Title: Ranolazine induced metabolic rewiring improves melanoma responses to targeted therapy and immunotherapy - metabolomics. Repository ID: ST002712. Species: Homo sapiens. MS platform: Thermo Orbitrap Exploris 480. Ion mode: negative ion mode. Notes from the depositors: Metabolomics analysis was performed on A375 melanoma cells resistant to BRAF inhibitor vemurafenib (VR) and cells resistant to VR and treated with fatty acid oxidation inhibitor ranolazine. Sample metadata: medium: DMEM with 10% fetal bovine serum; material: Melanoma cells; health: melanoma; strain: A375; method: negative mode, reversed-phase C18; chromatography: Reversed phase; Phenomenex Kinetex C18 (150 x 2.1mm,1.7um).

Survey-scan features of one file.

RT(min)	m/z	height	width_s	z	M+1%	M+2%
1.76	109.041	1.7e5	5	-	-	-
1.76	164.072	1.6e5	1	-	-	-
1.76	186.114	1.0e5	2	-	-	-
1.76	241.072	8.4e4	2	-	-	-
1.76	229.108	5.0e5	2	1	11	-
1.76	247.119	2.7e5	1	-	-	-
1.76	145.087	8.4e4	2	-	-	-
1.76	124.052	5.9e4	5	-	-	-
1.76	267.087	5.4e4	2	-	-	-
1.77	273.098	3.6e5	2	1	13	-
1.77	197.082	1.4e5	2	-	-	-
1.77	236.093	1.4e5	1	-	-	-
1.77	526.166	8.8e4	1	-	-	-
1.77	189.113	7.9e4	2	-	-	-
1.77	165.019	5.6e4	1	-	-	-
1.77	137.024	5.2e4	2	-	-	-
1.77	271.070	6.0e5	1	1	13	-
1.77	257.103	6.0e5	2	1	14	-
1.77	199.098	3.6e5	2	1	12	-
1.77	259.119	3.5e5	2	1	12	-
1.77	299.114	1.5e5	3	-	-	-
1.77	155.108	1.1e5	4	-	-	-
1.77	91.030	8.2e4	5	-	-	-
1.77	339.057	7.2e4	1	-	-	-
1.77	293.052	6.6e4	1	-	-	-
1.77	225.065	6.6e4	1	-	-	-
1.78	285.098	7.5e4	4	-	-	-
1.78	243.171	6.4e4	1	-	-	-
1.78	179.035	5.4e4	2	-	-	-
1.78	201.113	5.2e5	1	1	9	-
1.78	106.041	3.7e5	4	-	-	-
1.78	283.083	9.1e4	2	-	-	-
1.78	311.114	7.0e4	2	-	-	-
1.78	233.103	6.9e4	5	-	-	-
1.79	101.024	3.8e5	18	-	-	-
1.79	897.815	2.0e5	1	-	-	-
1.79	898.046	1.5e5	1	-	-	-
1.79	357.156	1.4e5	3	-	-	-
1.79	360.239	1.4e5	1	-	-	-
1.79	311.067	1.0e5	1	-	-	-
1.79	341.124	9.8e4	2	-	-	-
1.79	833.686	9.8e4	1	-	-	-
1.79	972.884	9.7e4	1	-	-	-
1.79	355.140	9.2e4	13	-	-	-
1.79	778.173	8.5e4	1	-	-	-
1.79	193.051	8.1e4	1	-	-	-
1.79	385.150	8.0e4	3	-	-	-
1.79	339.145	7.8e4	4	-	-	-
1.79	973.051	7.4e4	1	-	-	-
1.79	904.043	7.3e4	1	-	-	-
1.79	371.135	6.1e4	2	-	-	-
1.79	111.009	5.8e4	11	-	-	-
1.79	289.129	7.0e5	2	1	15	-
1.79	171.048	3.1e5	2	-	-	-
1.79	182.010	2.7e5	2	-	-	-
1.79	207.012	1.4e5	1	-	-	-
1.79	325.129	9.9e4	3	-	-	-
1.79	833.900	9.4e4	1	-	-	-
1.79	413.182	7.9e4	2	-	-	-
1.79	357.119	5.9e4	2	-	-	-
1.79	415.161	5.8e4	2	-	-	-
1.79	200.129	5.8e4	2	-	-	-
1.79	353.049	5.5e5	1	1	19	-
1.79	168.989	4.7e5	1	-	-	-
1.79	217.108	3.1e5	3	1	11	-
1.79	231.124	2.2e5	2	-	-	-
1.79	285.134	2.1e5	10	-	-	-
1.79	371.060	1.8e5	1	-	-	-
1.79	327.145	1.6e5	2	-	-	-
1.79	273.171	1.6e5	2	-	-	-
1.79	159.103	1.6e5	3	-	-	-
1.79	385.187	1.4e5	3	-	-	-
1.79	183.005	1.0e5	1	-	-	-
1.79	369.156	9.7e4	2	-	-	-
1.79	281.139	9.1e4	3	-	-	-
1.79	316.148	9.0e4	2	-	-	-
1.79	383.171	8.5e4	2	-	-	-
1.79	131.035	8.1e4	22	-	-	-
1.79	345.192	7.9e4	3	-	-	-
1.79	443.193	7.5e4	2	-	-	-
1.79	399.166	7.2e4	2	-	-	-
1.79	429.177	6.9e4	2	-	-	-
1.79	427.197	6.5e4	2	-	-	-
1.80	251.969	4.1e5	1	2	24	-
1.80	252.967	3.6e5	1	2	17	-
1.80	212.979	2.6e5	1	-	-	-
1.80	333.092	2.6e5	1	-	-	-
1.80	271.155	2.5e5	2	-	-	-
1.80	192.049	1.8e5	1	-	-	-
1.80	169.087	1.8e5	4	-	-	-
1.80	341.161	1.5e5	3	-	-	-
1.80	277.129	9.3e4	3	-	-	-
1.80	311.150	8.9e4	4	-	-	-
1.80	153.092	7.4e4	3	-	-	-
1.80	129.019	6.3e4	7	-	-	-
1.80	205.072	5.9e4	2	-	-	-
1.80	179.071	5.6e4	4	-	-	-
1.80	517.229	5.6e4	2	-	-	-
1.80	425.182	5.5e4	2	-	-	-
1.80	243.124	6.3e5	2	1	12	-
1.80	287.150	4.5e5	2	-	-	-
1.80	213.113	3.9e5	2	1	15	-
1.80	255.124	3.0e5	3	1	20	-
1.80	275.150	2.9e5	2	1	18	-
1.80	313.166	2.0e5	3	-	-	-
1.80	183.103	1.8e5	4	-	-	-
1.80	228.913	1.6e5	1	-	-	-
1.80	347.135	1.4e5	3	-	-	-
1.80	263.114	1.1e5	3	-	-	-
1.80	241.996	8.5e4	1	-	-	-
1.80	399.202	7.6e4	3	-	-	-
1.80	165.056	7.0e4	3	-	-	-
1.80	249.032	6.7e4	1	-	-	-
1.80	401.088	6.2e4	1	-	-	-
1.80	459.188	6.1e4	2	-	-	-
1.80	397.187	5.7e4	1	-	-	-
1.80	473.203	5.6e4	2	-	-	-
1.80	461.240	5.5e4	6	-	-	-
1.80	459.224	5.4e4	3	-	-	-
1.80	445.245	5.2e4	2	-	-	-
1.81	173.118	4.8e5	3	-	-	-
1.81	269.103	4.2e5	2	1	14	-
1.81	315.109	2.7e5	2	-	-	-
1.81	243.160	2.4e5	2	-	-	-
1.81	214.145	2.4e5	2	-	-	-
1.81	269.140	1.9e5	4	-	-	-
1.81	329.124	1.8e5	7	-	-	-
1.81	244.985	1.8e5	2	-	-	-
1.81	333.119	1.6e5	3	-	-	-
1.81	327.181	9.1e4	4	-	-	-
1.81	329.197	7.9e4	5	-	-	-
1.81	461.167	7.2e4	1	-	-	-
1.81	369.192	6.7e4	4	-	-	-
1.81	205.087	6.3e4	2	-	-	-
1.81	169.123	5.9e4	6	-	-	-
1.81	180.989	5.3e4	1	-	-	-
1.81	367.176	5.2e4	2	-	-	-
1.81	471.224	5.1e4	3	-	-	-
1.81	227.129	3.4e5	4	-	-	-
1.81	127.040	2.0e5	13	-	-	-
1.81	285.171	1.6e5	3	-	-	-
1.81	241.073	1.6e5	2	-	-	-
1.81	227.400	1.5e5	1	-	-	-
1.81	242.911	1.4e5	1	-	-	-
1.81	283.155	1.4e5	5	-	-	-
1.81	71.014	1.1e5	62	-	-	-
1.81	236.096	8.9e4	1	-	-	-
1.81	323.091	8.3e4	3	-	-	-
1.81	305.080	8.2e4	1	-	-	-
1.81	531.245	6.3e4	1	-	-	-
1.81	457.208	5.4e4	2	-	-	-
1.81	343.213	5.3e4	4	-	-	-
1.82	129.056	3.1e5	68	-	-	-
1.82	240.914	2.2e5	1	-	-	-
1.82	231.087	1.5e5	4	-	-	-
1.82	239.129	1.5e5	7	-	-	-
1.82	193.090	1.3e5	3	-	-	-
1.82	224.057	1.2e5	2	-	-	-
1.82	241.574	8.5e4	2	-	-	-
1.82	287.186	8.0e4	2	-	-	-
1.82	391.161	7.7e4	8	-	-	-
1.82	443.229	6.8e4	3	-	-	-
1.82	294.982	6.6e4	1	-	-	-
1.82	408.151	5.8e4	2	-	-	-
1.82	287.114	4.0e5	3	1	14	-
1.82	417.213	2.3e5	2	1	22	-
1.82	101.061	1.8e5	18	-	-	-
1.82	249.078	1.6e5	2	-	-	-
1.82	181.087	1.4e5	4	-	-	-
1.82	87.045	1.4e5	20	-	-	-
1.82	114.020	1.2e5	14	-	-	-
1.82	350.109	1.1e5	2	-	-	-
1.82	168.103	9.2e4	2	-	-	-
1.82	151.040	6.2e4	5	-	-	-
1.82	237.117	5.8e4	1	-	-	-
1.83	201.077	5.5e5	4	-	-	-
1.83	345.156	5.5e5	4	1	19	-
1.83	301.166	4.1e5	2	1	13	-
1.83	157.069	3.6e5	4	-	-	-
1.83	245.139	3.3e5	2	-	-	-
1.83	115.040	3.0e5	33	-	-	-
1.83	149.061	2.3e5	2	-	-	-
1.83	497.168	1.7e5	2	-	-	-
1.83	247.082	1.3e5	2	-	-	-
1.83	99.009	1.1e5	12	-	-	-
1.83	177.095	8.3e4	4	-	-	-
1.83	141.056	7.9e4	5	-	-	-
1.83	353.032	7.5e4	4	-	-	-
1.83	209.112	7.2e4	4	-	-	-
1.83	176.083	6.9e4	3	-	-	-
1.83	237.077	6.6e4	4	-	-	-
1.83	143.035	6.0e4	8	-	-	-
1.83	339.181	6.0e4	5	-	-	-
1.83	291.109	5.9e4	3	-	-	-
1.83	122.025	5.4e4	10	-	-	-
1.83	159.085	5.4e4	2	-	-	-
1.83	241.057	5.3e4	2	-	-	-
1.83	229.145	5.8e5	4	1	13	-
1.83	487.650	3.2e5	2	2	51	-
1.83	389.182	3.0e5	6	1	17	-
1.83	300.044	2.8e5	4	-	-	-
1.83	500.657	2.8e5	2	2	48	-
1.83	255.088	2.6e5	2	-	-	-
1.83	247.119	1.9e5	4	-	-	-
1.83	289.166	1.4e5	2	-	-	-
1.83	411.188	1.2e5	2	-	-	-
1.83	329.110	9.1e4	5	-	-	-
1.83	348.130	8.0e4	3	-	-	-
1.83	321.111	7.5e4	3	-	-	-
1.83	377.076	7.1e4	4	-	-	-
1.83	183.139	7.1e4	4	-	-	-
1.83	321.156	6.7e4	3	-	-	-
1.83	225.150	6.3e4	3	-	-	-
1.83	211.061	5.6e4	8	-	-	-
1.83	187.134	6.0e5	2	1	12	-
1.83	375.166	4.0e5	4	-	-	-
1.83	377.022	2.0e5	5	-	-	-
1.83	279.127	1.6e5	3	-	-	-
1.83	267.124	1.5e5	7	-	-	-
1.83	235.101	9.8e4	5	-	-	-
1.83	344.979	9.5e4	7	-	-	-
1.83	103.015	8.9e4	56	-	-	-
1.83	281.143	8.5e4	2	-	-	-
1.83	241.217	8.4e4	12	-	-	-
1.83	297.171	7.0e4	6	-	-	-
1.83	203.092	6.5e4	5	-	-	-
1.83	276.058	6.0e4	5	-	-	-
1.83	163.077	5.6e4	5	-	-	-
1.83	97.030	5.5e4	5	-	-	-
1.83	312.973	5.5e4	1	-	-	-
1.84	185.082	3.5e5	4	-	-	-
1.84	262.976	2.0e5	9	-	-	-
1.84	343.176	2.0e5	5	-	-	-
1.84	525.665	1.6e5	3	2	45	-
1.84	392.156	1.2e5	3	-	-	-
1.84	339.003	9.8e4	6	-	-	-
1.84	74.991	7.8e4	4	-	-	-
1.84	406.172	7.0e4	2	-	-	-
1.84	413.193	5.7e4	2	-	-	-
1.84	300.098	5.9e5	6	-	-	-
1.84	228.161	4.8e5	2	1	14	-
1.84	115.076	4.1e5	4	-	-	-
1.84	303.145	2.7e5	6	1	17	-
1.84	363.061	1.9e5	4	-	-	-
1.84	161.064	1.5e5	4	-	-	-
1.84	365.137	1.2e5	2	-	-	-
1.84	281.088	1.0e5	6	-	-	-
1.84	538.672	8.5e4	1	-	-	-
1.84	153.056	6.4e4	9	-	-	-
1.84	209.082	5.5e4	8	-	-	-
1.85	329.161	6.5e5	3	1	20	-
1.85	121.030	5.5e5	4	-	-	-
1.85	93.001	2.9e5	5	-	-	-
1.85	301.041	2.1e5	4	-	-	-
1.85	367.032	1.6e5	4	-	-	-
1.85	359.135	1.3e5	4	-	-	-
1.85	307.095	1.1e5	3	-	-	-
1.85	145.051	1.1e5	5	-	-	-
1.85	119.035	1.0e5	17	-	-	-
1.85	249.153	9.8e4	2	-	-	-
1.85	379.153	6.7e4	2	-	-	-
1.85	480.954	5.4e4	4	-	-	-
1.85	362.970	2.5e5	2	-	-	-
1.85	318.980	2.2e5	2	-	-	-
1.85	450.198	1.1e5	3	-	-	-
1.85	223.101	8.2e4	4	-	-	-
1.85	313.148	7.0e4	2	-	-	-
1.85	222.067	6.8e4	6	-	-	-
1.85	381.102	6.6e4	4	-	-	-
1.85	302.133	5.6e4	3	-	-	-
1.85	466.938	5.6e4	6	-	-	-
1.85	177.040	5.4e4	11	-	-	-
1.86	257.103	6.3e5	4	1	19	-
1.86	241.108	5.0e5	3	1	13	-
1.86	87.009	4.0e5	11	-	-	-
1.86	305.124	2.7e5	2	-	-	-
1.86	73.030	1.9e5	45	-	-	-
1.86	195.103	1.9e5	3	-	-	-
1.86	158.127	1.6e5	11	-	-	-
1.86	391.197	1.3e5	9	-	-	-
1.86	276.054	1.1e5	5	-	-	-
1.86	512.656	1.1e5	2	-	-	-
1.86	389.145	1.0e5	3	-	-	-
1.86	297.098	5.7e4	5	-	-	-
1.86	438.943	5.6e4	3	-	-	-
1.86	223.064	5.3e4	4	-	-	-
1.86	207.051	5.3e4	2	-	-	-
1.86	121.030	7.0e5	4	-	-	-
1.86	315.181	4.5e5	2	1	24	-
1.86	387.202	4.0e5	2	1	22	-
1.86	345.050	3.8e5	9	-	-	-
1.86	319.140	3.7e5	4	1	14	-
1.86	267.073	3.6e5	5	-	-	-
1.86	305.161	3.2e5	4	-	-	-
1.86	302.073	2.3e5	7	-	-	-
1.86	303.109	2.2e5	4	-	-	-
1.86	447.135	2.2e5	2	-	-	-
1.86	275.114	1.6e5	8	-	-	-
1.86	194.989	1.6e5	5	-	-	-
1.86	377.182	1.5e5	3	-	-	-
1.86	211.098	1.5e5	8	-	-	-
1.86	225.113	1.5e5	12	-	-	-
1.86	281.139	1.4e5	1	-	-	-
1.86	291.145	1.4e5	4	-	-	-
1.86	146.025	1.3e5	5	-	-	-
1.86	381.048	1.1e5	5	-	-	-
1.86	445.138	9.2e4	5	-	-	-
1.86	325.148	7.7e4	3	-	-	-
1.86	423.179	7.5e4	2	-	-	-
1.86	435.019	6.9e4	4	-	-	-
1.86	513.665	6.6e4	2	-	-	-
1.86	389.068	6.4e4	5	-	-	-
1.86	356.940	6.2e4	5	-	-	-
1.86	309.134	6.0e4	4	-	-	-
1.86	397.154	5.6e4	3	-	-	-
1.87	259.155	3.8e5	2	1	14	-
1.87	333.156	3.6e5	5	1	21	-
1.87	277.051	3.2e5	6	-	-	-
1.87	343.140	2.9e5	5	-	-	-
1.87	330.964	1.7e5	6	-	-	-
1.87	363.166	1.3e5	4	-	-	-
1.87	297.065	1.3e5	8	-	-	-
1.87	209.004	1.0e5	6	-	-	-
1.87	389.218	9.0e4	13	-	-	-
1.87	97.066	7.9e4	12	-	-	-
1.87	421.208	6.6e4	4	-	-	-
1.87	449.239	6.1e4	2	-	-	-
1.87	457.056	5.8e4	4	-	-	-
1.87	394.976	5.4e4	1	-	-	-
1.87	317.161	5.7e5	4	1	17	-
1.87	307.065	2.1e5	6	-	-	-
1.87	256.236	1.8e5	16	-	-	-
1.87	180.973	1.5e5	7	-	-	-
1.87	445.244	1.1e5	2	-	-	-
1.87	130.051	1.0e5	42	-	-	-
1.87	276.992	1.0e5	8	-	-	-
1.87	384.935	1.0e5	3	-	-	-
1.87	307.140	8.8e4	4	-	-	-
1.87	490.900	7.7e4	4	-	-	-
1.87	504.915	7.0e4	5	-	-	-
1.87	289.093	6.7e4	6	-	-	-
1.87	311.114	6.5e4	4	-	-	-
1.87	142.975	5.8e4	4	-	-	-
1.88	431.229	4.1e5	2	1	20	-
1.88	288.953	8.6e4	8	-	-	-
1.88	156.991	8.3e4	8	-	-	-
1.88	443.040	8.2e4	3	-	-	-
1.88	302.969	8.0e4	6	-	-	-
1.88	284.107	5.6e4	8	-	-	-
1.88	412.966	5.4e5	2	-	-	-
1.88	368.977	3.2e5	1	-	-	-
1.88	129.976	2.4e5	9	-	-	-
1.88	321.081	1.8e5	6	-	-	-
1.88	515.679	1.3e5	4	2	42	-
1.88	641.091	1.2e5	15	-	-	-
1.88	293.015	1.1e5	7	-	-	-
1.88	327.164	9.4e4	4	-	-	-
1.88	375.052	9.2e4	5	-	-	-
1.88	398.951	9.1e4	8	-	-	-
1.88	339.163	9.0e4	2	-	-	-
1.88	168.003	7.9e4	10	-	-	-
1.88	353.160	7.0e4	3	-	-	-
1.88	349.187	6.4e4	4	-	-	-
1.88	407.192	6.1e4	3	-	-	-
1.88	139.076	6.0e4	8	-	-	-
1.88	503.108	5.8e4	4	-	-	-
1.88	375.130	5.5e4	3	-	-	-
1.88	186.114	5.3e4	8	-	-	-
1.88	357.155	2.4e5	8	-	-	-
1.88	375.202	1.5e5	9	-	-	-
1.88	403.161	1.1e5	4	-	-	-
1.88	199.170	1.0e5	13	-	-	-
1.88	363.203	8.8e4	4	-	-	-
1.88	205.107	7.5e4	5	-	-	-
1.88	370.956	7.5e4	6	-	-	-
1.88	415.161	7.3e4	4	-	-	-
1.88	122.033	6.6e4	4	-	-	-
1.88	395.192	5.9e4	2	-	-	-
1.89	215.092	6.5e5	3	1	11	-
1.89	248.961	2.1e5	9	-	-	-
1.89	155.071	1.7e5	11	-	-	-
1.89	261.098	1.3e5	6	-	-	-
1.89	321.155	1.2e5	3	-	-	-
1.89	316.948	1.2e5	9	-	-	-
1.89	405.213	9.7e4	7	-	-	-
1.89	354.925	8.8e4	6	-	-	-
1.89	405.177	8.8e4	8	-	-	-
1.89	242.074	8.2e4	5	-	-	-
1.89	151.076	7.4e4	4	-	-	-
1.89	209.118	5.9e4	4	-	-	-
1.89	447.187	5.6e4	4	-	-	-
1.89	349.150	5.2e4	7	-	-	-
1.89	313.129	4.8e5	4	1	17	-
1.89	295.119	2.3e5	3	-	-	-
1.89	303.181	1.6e5	2	-	-	-
1.89	239.067	1.6e5	2	-	-	-
1.89	135.045	1.6e5	4	-	-	-
1.89	304.213	9.0e4	2	-	-	-
1.89	195.066	6.7e4	6	-	-	-
1.89	379.197	6.5e4	5	-	-	-
